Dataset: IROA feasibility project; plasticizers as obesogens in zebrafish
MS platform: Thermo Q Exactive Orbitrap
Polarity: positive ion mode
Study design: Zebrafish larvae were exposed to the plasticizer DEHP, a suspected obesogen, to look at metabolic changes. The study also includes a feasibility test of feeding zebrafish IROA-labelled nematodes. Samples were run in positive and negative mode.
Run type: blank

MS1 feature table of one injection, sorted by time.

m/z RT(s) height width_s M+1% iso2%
621.418 667 2.6e4 5 - -
262.237 667 1.8e4 2 - -
207.136 667 1.7e4 3 - -
193.158 668 2.1e4 11 - -
147.080 668 2.0e4 5 - -
83.517 668 5.7e4 8 - -
82.519 668 2.4e4 4 - -
73.532 668 5.7e4 2 - -
102.061 669 8.7e4 25 - -
90.548 669 5.4e4 14 - -
151.075 669 2.2e4 3 - -
184.485 669 1.8e4 5 - -
385.183 670 2.3e4 3 - -
169.533 670 8.6e4 2 23 -
160.527 670 7.3e4 3 22 -
224.063 670 6.0e4 2 - -
182.038 670 2.9e4 3 - -
93.024 670 1.8e4 11 - -
225.059 670 4.0e4 2 - -
263.055 670 3.6e4 3 - -
325.027 670 3.6e4 3 13 -
277.176 670 2.6e4 5 - -
171.138 671 8.2e4 4 10 -
337.073 671 1.7e4 6 - -
73.532 671 5.7e4 5 - -
233.151 671 2.6e4 2 - -
108.518 671 1.8e4 3 - -
157.122 671 4.9e4 8 - -
85.076 672 2.8e4 1 - -
341.156 672 3.9e4 4 - -
89.507 672 1.4e5 9 - -
83.037 673 3.2e4 2 - -
82.019 673 3.2e4 2 - -
213.148 673 2.3e4 5 - -
90.550 673 4.0e4 2 - -
90.507 673 6.4e4 4 - -
155.106 674 1.2e5 4 8 -
216.231 674 4.3e4 2 - -
183.137 674 3.5e4 12 - -
99.055 674 1.1e5 144 - -
82.519 674 2.1e4 4 - -
92.024 674 1.6e4 4 - -
73.532 675 5.6e4 4 - -
118.046 675 2.0e4 8 - -
91.504 676 2.5e4 31 - -
90.507 676 5.4e4 2 - -
168.085 676 7.4e4 3 20 -
174.994 676 1.7e4 16 - -
197.153 676 1.4e5 3 13 -
83.517 676 5.4e4 1 - -
90.550 676 4.7e4 5 - -
155.143 676 3.5e4 4 - -
83.037 676 3.1e4 16 - -
285.130 677 2.2e4 3 - -
211.132 677 1.9e4 3 - -
177.164 677 1.6e4 3 - -
195.174 677 4.4e4 3 - -
201.112 677 5.4e4 4 - -
127.989 677 1.6e4 2 - -
89.507 678 1.3e5 5 - -
244.226 678 3.9e4 2 - -
90.507 679 5.4e4 4 - -
102.064 679 4.5e4 3 - -
83.517 679 5.6e4 4 - -
336.231 679 1.7e4 2 - -
75.063 680 2.4e4 145 - -
89.507 680 1.3e5 3 - -
73.532 680 5.4e4 4 - -
267.155 680 2.0e4 13 - -
273.253 681 2.7e4 13 - -
83.517 681 5.8e4 3 - -
174.601 681 2.2e4 9 - -
184.123 681 1.9e4 18 - -
172.169 681 1.6e4 4 - -
102.006 682 8.3e4 3 - -
169.122 682 6.2e4 4 16 -
90.550 682 2.3e4 1 - -
281.172 682 2.1e4 4 - -
99.505 682 1.6e4 9 - -
89.507 682 1.3e5 2 - -
90.507 682 6.1e4 3 - -
266.152 682 1.1e5 16 - -
211.169 683 3.0e4 20 - -
72.009 683 1.6e4 2 - -
268.187 683 5.7e4 15 - -
195.137 683 3.1e4 4 - -
217.119 683 1.7e4 2 - -
90.506 684 5.6e4 2 - -
153.091 684 1.8e4 5 - -
313.236 684 2.7e4 6 - -
295.227 684 1.8e4 4 - -
331.248 684 6.1e4 3 25 -
163.093 684 5.5e4 2 - -
142.580 684 2.6e4 2 - -
205.179 684 9.0e4 2 12 -
215.163 684 3.8e4 3 - -
73.532 685 5.7e4 3 - -
83.517 685 4.9e4 1 - -
205.614 685 1.8e4 2 - -
225.195 685 1.4e5 2 16 -
